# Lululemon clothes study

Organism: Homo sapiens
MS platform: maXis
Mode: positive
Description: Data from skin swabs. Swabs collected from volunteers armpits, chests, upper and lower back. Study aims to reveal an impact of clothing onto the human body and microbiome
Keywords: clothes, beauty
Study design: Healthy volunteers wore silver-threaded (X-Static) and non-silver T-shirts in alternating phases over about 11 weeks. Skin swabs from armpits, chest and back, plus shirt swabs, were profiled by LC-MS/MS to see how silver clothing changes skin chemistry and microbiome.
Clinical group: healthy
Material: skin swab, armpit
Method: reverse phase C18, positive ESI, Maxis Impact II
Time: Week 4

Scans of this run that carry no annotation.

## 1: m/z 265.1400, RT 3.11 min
#mass/charge;Abundance
97.031;7
97.069;12
104.995;7
105.075;11
109.100;10
121.092;12
124.117;10
125.066;7
137.099;15
151.114;11
167.062;9
171.065;13
173.066;9
178.098;9
181.039;10
182.067;7
185.116;8
192.136;7
196.093;9
197.051;10
205.090;9
205.124;10
207.102;7
207.143;8
209.112;37
209.142;7
229.061;12
231.133;7
241.038;7
246.066;9
248.864;9
249.116;8
249.147;16
249.231;8
257.077;13
265.141;100

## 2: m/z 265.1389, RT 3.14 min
#mass/charge;Abundance
97.063;5
105.073;5
129.051;3
132.079;3
143.086;5
149.096;4
165.086;5
167.070;3
167.107;5
173.054;4
179.035;4
185.097;3
185.121;3
187.175;3
189.090;5
189.117;4
190.069;4
191.102;13
197.123;4
201.114;3
203.073;4
205.076;4
207.105;3
207.138;4
209.073;4
209.116;29
217.037;3
231.106;4
231.135;6
234.049;6
235.104;4
242.174;5
247.133;12
249.090;4
249.150;12
265.141;100

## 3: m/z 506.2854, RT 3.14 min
#mass/charge;Abundance
85.027;4
130.089;3
144.103;3
162.019;3
162.111;2
167.141;5
168.145;3
171.124;2
185.150;4
186.136;2
188.125;2
207.065;2
210.111;2
237.032;2
241.152;2
242.164;3
247.098;2
249.109;2
263.066;2
265.138;6
266.146;4
267.090;2
269.174;25
270.176;4
275.166;2
283.091;2
289.155;4
290.165;2
307.153;2
318.144;2
328.243;3
339.886;2
355.185;3
498.594;2
503.222;2
506.291;100

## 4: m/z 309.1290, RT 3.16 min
#mass/charge;Abundance
99.042;18
112.090;13
122.030;11
149.055;9
153.094;9
155.074;10
156.097;10
163.111;9
168.078;8
169.104;10
173.103;10
175.100;12
176.071;9
177.092;11
181.028;9
181.052;24
195.140;9
201.151;10
203.110;10
208.104;8
209.157;10
219.002;8
227.151;15
229.110;9
235.108;8
235.169;12
250.069;10
259.073;12
263.099;12
267.077;9
269.128;14
273.112;10
291.133;18
293.219;11
307.154;99
309.132;100

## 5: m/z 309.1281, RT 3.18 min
#mass/charge;Abundance
113.058;30
119.087;8
125.038;9
136.064;7
149.094;7
153.099;7
163.114;9
181.055;15
189.071;8
191.062;7
192.983;11
193.121;7
193.160;9
203.036;7
209.117;12
211.075;14
211.104;8
221.046;11
225.089;7
237.106;10
247.165;7
249.146;7
249.179;8
250.110;9
269.106;8
273.109;8
281.974;7
282.061;7
286.126;7
291.142;10
293.179;8
305.085;7
305.722;7
307.150;51
307.184;16
309.131;100

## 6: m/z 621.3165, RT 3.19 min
#mass/charge;Abundance
95.050;18
107.046;17
117.089;15
143.118;15
155.102;16
177.114;15
187.127;15
231.061;14
233.103;15
267.128;14
268.104;22
268.159;14
283.082;14
293.135;25
293.175;14
295.150;14
307.154;23
311.161;16
321.199;17
323.178;16
329.233;15
333.205;14
339.174;26
351.219;20
375.198;16
393.206;26
440.095;15
445.702;15
453.129;16
463.103;14
503.758;14
529.072;15
535.366;15
544.947;20
555.931;18
621.323;100

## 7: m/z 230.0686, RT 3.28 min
#mass/charge;Abundance
81.068;11
105.032;42
106.035;6
107.040;10
109.100;8
119.086;9
136.080;8
139.077;7
139.140;8
145.018;11
147.985;9
149.038;19
149.055;38
150.060;22
151.066;15
157.029;7
160.993;15
163.029;19
167.051;8
174.044;15
178.997;18
181.032;12
184.012;8
184.166;16
197.014;25
207.053;8
211.101;12
211.131;22
212.102;18
215.023;44
216.026;8
219.004;10
223.004;9
225.064;15
230.070;100

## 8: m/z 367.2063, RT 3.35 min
#mass/charge;Abundance
86.024;5
105.026;6
125.095;5
137.093;5
139.068;6
142.156;8
147.109;6
157.089;6
163.074;5
168.075;6
168.101;6
174.079;5
183.102;5
187.093;7
233.114;5
241.047;6
242.143;6
251.030;5
251.123;32
252.130;11
256.142;6
265.144;9
291.154;8
293.133;8
294.133;6
309.169;13
317.128;5
321.138;5
323.039;5
331.063;5
348.101;10
349.201;16
365.143;7
365.193;15
365.250;8
367.209;100

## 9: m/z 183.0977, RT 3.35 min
#mass/charge;Abundance
95.087;19
99.044;21
107.087;14
109.104;18
123.082;20
131.976;13
139.014;17
141.957;9
144.062;33
147.080;26
155.106;25
156.125;21
159.969;16
161.093;20
165.129;27
167.087;18
167.113;22
173.068;21
175.026;9
177.992;21
178.981;16
181.007;9
183.097;100

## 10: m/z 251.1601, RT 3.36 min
#mass/charge;Abundance
101.064;6
116.020;3
139.025;5
161.098;3
164.076;5
170.058;8
173.131;4
174.073;3
174.126;6
180.070;4
189.125;3
192.089;8
199.074;7
201.959;2
208.058;7
227.055;3
229.124;6
233.151;5
234.952;10
235.080;3
240.994;5
247.048;4
251.162;100

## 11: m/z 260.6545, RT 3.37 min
#mass/charge;Abundance
76.041;37
76.060;8
77.042;9
85.026;12
111.081;8
116.016;32
118.013;9
123.052;8
130.087;9
144.009;20
146.004;8
162.023;100
162.112;16
163.148;8
164.018;19
180.150;9
181.052;13
181.158;9
189.098;8
200.152;9
201.142;9
209.142;23
210.192;9
225.150;11
227.127;8
228.131;15
241.097;8
241.145;17
243.124;8
245.065;10
250.091;9
252.143;13
258.168;14

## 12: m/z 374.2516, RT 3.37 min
#mass/charge;Abundance
105.036;9
107.093;8
127.113;9
132.043;8
137.128;7
143.106;7
144.107;11
149.129;8
151.031;7
153.133;7
166.101;10
167.137;7
168.142;8
170.888;9
171.138;15
179.072;8
181.130;8
193.090;9
195.140;17
224.079;8
233.109;8
242.140;10
248.082;10
251.159;8
281.105;9
287.177;8
288.133;8
295.118;9
297.172;22
299.079;8
302.141;9
321.159;9
341.232;8
355.129;8
369.162;8
374.254;100

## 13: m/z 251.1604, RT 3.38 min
#mass/charge;Abundance
95.087;22
97.031;18
105.036;15
119.082;19
139.037;23
172.990;17
175.139;23
189.090;18
195.781;6
197.059;10
199.074;6
205.067;18
214.913;31
215.144;11
216.065;29
217.032;16
221.067;15
230.060;22
233.157;15
233.167;16
234.950;9
235.132;12
240.050;10
241.103;16
249.112;7
251.161;100

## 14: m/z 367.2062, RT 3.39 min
#mass/charge;Abundance
93.072;5
99.052;5
139.080;7
146.984;5
149.947;7
153.079;5
163.033;5
163.081;5
167.031;5
178.080;5
183.068;5
205.081;5
233.115;9
234.162;5
245.137;5
251.125;31
252.123;7
263.241;5
265.144;7
279.245;5
281.061;6
291.151;5
293.136;7
309.170;14
324.846;5
328.243;5
329.146;6
331.201;6
335.160;5
349.169;5
349.197;22
350.217;5
360.690;5
365.149;8
365.197;16
367.211;100

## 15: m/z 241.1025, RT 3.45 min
#mass/charge;Abundance
97.064;16
109.066;16
115.076;19
121.063;16
153.123;17
155.103;12
157.046;21
163.042;10
163.124;20
172.990;9
173.074;23
175.086;19
183.102;21
186.095;18
188.059;23
194.156;16
195.104;16
200.087;16
201.062;29
205.052;18
206.123;10
207.135;23
209.162;10
210.085;13
211.082;21
217.122;17
219.043;20
220.102;17
222.145;19
223.135;15
225.144;15
241.101;100

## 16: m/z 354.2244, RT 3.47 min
#mass/charge;Abundance
86.099;16
104.106;16
113.062;16
115.119;15
123.081;16
124.997;19
134.099;15
137.062;17
137.096;16
142.090;17
144.100;15
160.118;14
181.052;16
184.072;91
193.122;51
194.123;24
197.059;17
197.115;16
211.108;14
211.132;60
236.113;19
247.126;16
251.178;15
259.137;18
274.096;14
285.125;16
291.125;15
299.127;17
302.103;17
315.039;15
318.132;16
330.961;21
335.090;16
349.093;17
352.220;18
354.224;100

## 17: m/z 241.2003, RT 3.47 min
#mass/charge;Abundance
81.084;2
95.040;3
95.084;4
96.088;2
99.040;2
102.091;2
107.073;3
111.045;4
123.083;2
123.117;22
124.120;4
130.075;2
140.141;5
158.157;2
163.027;3
168.057;2
184.128;2
185.050;2
185.132;2
194.150;4
203.130;3
207.134;2
212.104;2
221.961;3
222.150;3
223.060;2
224.132;2
225.120;2
229.082;2
233.193;2
241.203;100

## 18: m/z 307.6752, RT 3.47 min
#mass/charge;Abundance
97.064;96
101.070;42
109.104;39
119.083;42
129.055;37
129.073;57
136.124;43
143.010;40
145.104;43
152.081;75
162.022;100
175.157;49
179.047;88
180.051;37
181.124;42
191.102;43
195.104;37
195.132;37
198.143;44
209.156;40
220.161;37
221.117;54
232.173;39
245.161;64
253.132;39
256.134;93
281.091;47
284.171;39
286.162;58
291.203;50
293.208;42
298.129;67
300.178;71
306.100;42
306.137;58

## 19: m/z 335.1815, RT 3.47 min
#mass/charge;Abundance
78.918;17
95.089;34
127.076;19
137.061;24
138.064;25
167.072;21
184.068;23
191.108;19
201.088;20
205.087;21
205.126;20
211.061;23
215.140;19
217.090;17
223.090;22
250.093;33
257.073;25
271.091;21
273.046;16
279.161;23
281.121;24
286.104;19
291.064;21
291.159;18
297.119;16
298.153;17
304.128;25
309.118;24
316.182;21
318.170;23
319.146;16
319.185;27
322.377;18
333.128;19
333.251;24
335.181;100

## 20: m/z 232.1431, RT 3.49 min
#mass/charge;Abundance
85.018;66
85.033;61
86.989;57
97.102;70
105.000;66
140.100;45
143.108;43
151.077;48
161.141;70
162.009;75
162.113;64
163.152;50
166.044;70
171.099;52
172.077;55
173.040;50
173.081;82
173.129;45
185.086;57
191.053;73
196.908;55
199.130;73
203.109;57
209.145;66
213.112;100
215.127;66
216.146;61
223.064;61
224.139;57
227.130;100
228.127;43

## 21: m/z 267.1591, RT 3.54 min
#mass/charge;Abundance
85.029;9
99.086;13
101.084;12
117.091;10
122.028;21
123.041;14
123.121;10
129.073;15
139.103;9
142.016;12
143.105;12
149.096;10
158.059;11
162.019;11
165.155;11
177.124;11
178.151;10
185.023;12
201.128;12
202.109;11
207.100;9
215.146;14
221.129;16
226.051;9
231.064;9
231.136;12
233.005;9
233.118;11
249.142;25
250.144;11
250.781;12
251.071;10
253.047;11
257.128;14
262.098;10
267.156;100

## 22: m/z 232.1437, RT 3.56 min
#mass/charge;Abundance
85.066;50
95.087;55
96.090;52
101.064;55
105.001;89
105.034;42
109.062;37
123.114;48
133.100;32
141.095;47
145.099;58
195.059;48
206.038;27
211.070;77
215.140;35
221.105;21
232.140;100

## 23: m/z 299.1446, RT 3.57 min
#mass/charge;Abundance
99.046;6
109.095;7
111.076;9
111.116;8
123.043;7
128.073;10
135.078;9
145.049;7
155.106;12
159.100;11
174.055;10
176.118;12
181.084;9
183.108;13
188.072;15
198.148;11
199.063;11
203.021;9
222.104;12
223.078;7
225.159;10
227.992;11
229.049;7
229.121;9
237.121;8
245.108;11
247.081;7
281.128;9
281.238;8
282.147;9
285.063;10
292.129;8
297.172;15
297.212;7
297.243;7
299.146;100

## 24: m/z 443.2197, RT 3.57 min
#mass/charge;Abundance
107.089;20
130.039;12
147.078;12
162.022;27
167.050;12
171.104;12
183.054;10
186.027;11
195.121;14
200.095;10
202.091;12
203.050;11
205.121;13
226.102;30
228.107;15
229.114;12
233.149;12
238.088;13
267.196;10
270.085;11
283.071;10
283.118;12
292.193;11
313.683;12
329.115;94
330.116;17
331.085;11
331.131;97
332.138;25
335.061;12
372.117;13
401.176;12
423.197;13
425.268;11
441.212;16
443.220;100

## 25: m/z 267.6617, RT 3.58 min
#mass/charge;Abundance
76.037;28
85.029;11
92.038;14
95.088;11
97.103;9
97.992;9
101.041;10
113.041;7
116.016;29
118.008;8
123.039;9
123.105;9
127.072;8
135.101;8
144.011;25
145.012;8
145.101;8
153.128;8
161.123;8
162.022;100
162.112;12
163.108;9
164.048;8
171.119;19
177.166;7
213.192;10
214.164;15
216.150;28
221.066;9
223.030;10
237.108;9
242.195;9
244.158;7
247.092;9
259.152;9
266.147;7

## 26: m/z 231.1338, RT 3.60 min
#mass/charge;Abundance
81.075;38
97.003;58
129.062;72
156.094;36
184.931;55
189.120;64
213.126;45
214.110;47
231.132;100

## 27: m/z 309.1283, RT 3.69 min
#mass/charge;Abundance
85.027;17
88.024;13
99.080;22
103.035;12
105.075;16
109.106;22
116.017;34
123.117;13
134.101;13
137.062;17
144.011;13
144.099;13
147.061;16
147.109;13
162.021;57
171.096;14
179.049;53
185.093;13
187.827;14
193.146;18
195.090;13
212.116;17
215.128;15
223.129;15
223.169;13
254.099;13
261.136;17
264.133;13
275.095;16
281.176;13
290.215;44
291.194;26
298.143;14
299.213;13
307.164;22
309.131;100

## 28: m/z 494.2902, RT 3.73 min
#mass/charge;Abundance
97.103;9
163.060;7
167.105;7
173.128;7
225.111;7
251.102;7
255.135;8
259.165;7
291.165;7
308.033;7
311.099;8
320.149;7
321.169;7
323.122;9
368.139;13
373.062;7
388.139;7
396.323;36
397.327;10
397.335;13
402.492;7
414.335;100
415.276;10
415.335;20
432.016;8
434.487;11
444.280;9
451.686;7
459.221;7
475.262;10
483.338;7
483.658;9
491.253;14
491.301;7
492.267;14
494.292;54

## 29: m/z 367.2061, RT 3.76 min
#mass/charge;Abundance
85.031;12
90.018;15
95.085;13
97.068;13
123.037;20
124.999;18
135.113;15
139.100;17
144.993;13
173.102;14
175.139;17
179.040;13
183.105;14
184.073;51
214.058;12
214.163;13
215.172;16
217.063;21
241.059;16
250.118;15
261.099;12
267.153;27
297.091;12
302.172;12
305.091;16
307.237;14
325.988;17
347.098;13
349.191;17
352.233;14
355.147;14
357.669;17
358.133;16
360.693;15
365.196;35
367.208;100

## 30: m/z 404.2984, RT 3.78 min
#mass/charge;Abundance
85.027;7
86.027;7
86.098;7
95.101;7
99.080;6
116.085;7
121.066;7
121.094;6
123.113;9
145.049;6
162.025;10
163.144;6
175.073;6
183.137;6
184.158;6
191.182;6
204.132;6
213.124;7
216.026;7
221.123;10
247.164;7
257.108;6
301.109;8
307.105;9
309.205;6
315.191;8
333.135;8
333.219;6
339.156;6
363.053;8
373.105;7
387.168;7
388.213;7
402.282;31
402.703;9
404.299;100

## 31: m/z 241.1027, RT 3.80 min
#mass/charge;Abundance
91.054;17
97.062;18
99.042;8
135.034;5
141.094;17
164.127;22
168.036;24
168.995;15
173.134;21
177.121;14
177.989;14
181.052;17
199.065;19
207.096;15
207.141;17
219.057;12
223.099;17
223.133;17
223.212;21
224.070;11
226.110;15
231.051;14
231.094;16
239.059;17
241.105;100

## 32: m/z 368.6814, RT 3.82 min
#mass/charge;Abundance
97.065;14
104.106;51
105.107;12
113.062;11
119.084;10
125.004;11
125.097;12
133.058;10
135.083;11
137.139;11
142.874;11
146.029;12
155.009;13
162.021;11
167.069;11
179.048;11
184.072;100
184.163;11
185.081;24
186.074;10
215.152;14
220.058;14
223.135;11
232.136;15
254.106;11
280.173;14
294.205;11
313.140;11
318.171;12
337.105;13
340.168;14
340.268;14
351.213;13
359.676;11
362.150;12
368.681;23

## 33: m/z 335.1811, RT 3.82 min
#mass/charge;Abundance
86.062;5
91.054;5
96.093;5
98.984;5
101.064;6
129.109;4
131.049;4
149.062;5
162.882;5
177.057;4
179.044;4
184.076;5
195.950;5
203.140;4
204.932;5
205.098;6
209.009;5
231.030;6
243.104;4
259.044;4
263.062;4
284.134;5
296.073;5
301.079;4
316.911;4
317.220;5
320.089;4
320.146;6
326.156;5
329.022;5
333.170;5
333.207;7
335.182;100

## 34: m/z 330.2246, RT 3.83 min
#mass/charge;Abundance
79.049;25
99.079;61
104.105;67
109.104;25
122.025;52
122.042;32
137.132;30
154.063;28
155.012;28
158.119;35
184.070;100
185.010;35
185.069;27
186.902;25
187.104;25
189.005;35
191.108;26
194.151;41
199.079;30
199.107;41
209.118;50
211.079;29
231.087;31
240.163;26
241.025;25
241.158;30
251.778;26
258.110;38
269.175;31
281.087;44
289.157;26
295.192;63
295.221;29
311.180;27
311.215;28
328.216;33

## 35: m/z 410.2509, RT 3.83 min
#mass/charge;Abundance
100.045;20
101.060;19
131.083;19
135.078;17
141.090;19
147.077;29
157.044;17
158.124;17
159.125;18
163.111;22
165.060;19
169.060;24
171.118;22
195.115;20
213.123;20
214.145;22
221.164;17
225.105;22
231.133;22
243.063;17
245.083;19
249.143;17
277.151;21
305.091;19
313.129;19
321.141;21
349.199;23
361.109;18
364.108;21
371.168;19
375.254;19
381.654;26
392.199;18
399.653;20
408.246;18
410.251;100

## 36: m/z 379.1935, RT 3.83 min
#mass/charge;Abundance
91.060;39
101.062;41
104.106;91
107.085;41
119.084;39
135.118;37
139.030;40
141.097;36
145.089;40
157.099;39
181.009;41
184.073;36
210.142;44
225.162;50
226.083;45
227.103;36
249.143;45
275.090;41
277.097;36
281.228;39
301.079;39
313.112;36
317.266;41
322.277;41
324.946;47
339.284;40
341.764;45
345.217;46
347.127;37
353.200;40
364.154;37
369.149;37
372.697;45
376.664;54
377.166;100
377.198;82

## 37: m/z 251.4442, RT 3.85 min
#mass/charge;Abundance
86.989;56
97.108;90
99.080;51
104.099;81
113.037;54
116.014;54
131.086;98
133.100;73
143.017;54
155.108;63
159.115;81
166.064;100
175.113;56
179.053;66
184.120;68
184.961;98
198.917;59
199.966;66
205.101;95
210.027;78
217.980;54
221.045;63
222.018;63
228.980;68
232.771;71
233.090;59
233.127;71
242.109;81

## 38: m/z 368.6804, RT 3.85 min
#mass/charge;Abundance
81.073;15
95.085;11
97.067;23
102.067;12
104.108;62
105.073;12
105.107;19
106.112;13
109.108;18
127.076;12
135.083;14
143.071;15
162.021;18
170.110;13
183.107;21
184.072;100
184.141;11
203.107;12
206.058;12
207.107;18
211.091;11
217.061;20
228.103;12
233.187;12
257.172;11
258.110;19
259.920;15
261.218;12
277.925;15
280.167;14
280.707;13
305.091;11
305.171;13
361.178;14
367.171;23
368.679;33

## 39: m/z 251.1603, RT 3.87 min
#mass/charge;Abundance
104.108;4
105.073;2
117.087;3
131.083;4
143.084;4
151.109;4
161.098;3
165.070;6
169.125;2
179.059;4
180.091;5
190.052;5
191.108;5
191.136;3
193.087;6
199.035;3
212.110;6
220.067;5
222.282;2
224.237;5
231.109;6
232.762;5
233.122;5
233.151;3
233.191;4
234.945;4
235.129;4
235.239;5
248.952;2
251.162;100

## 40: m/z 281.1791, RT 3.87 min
#mass/charge;Abundance
83.079;54
85.031;88
95.087;100
99.039;44
99.064;54
99.083;58
121.098;56
122.029;46
131.063;46
143.103;62
147.119;48
149.074;50
179.112;56
188.053;52
190.058;82
191.133;54
196.165;56
203.138;68
209.090;54
221.163;58
223.114;44
234.116;42
236.131;50
247.061;58
255.094;46
258.172;50
259.137;42
263.124;50
264.195;46
265.050;52
265.179;44
279.151;58
281.176;82
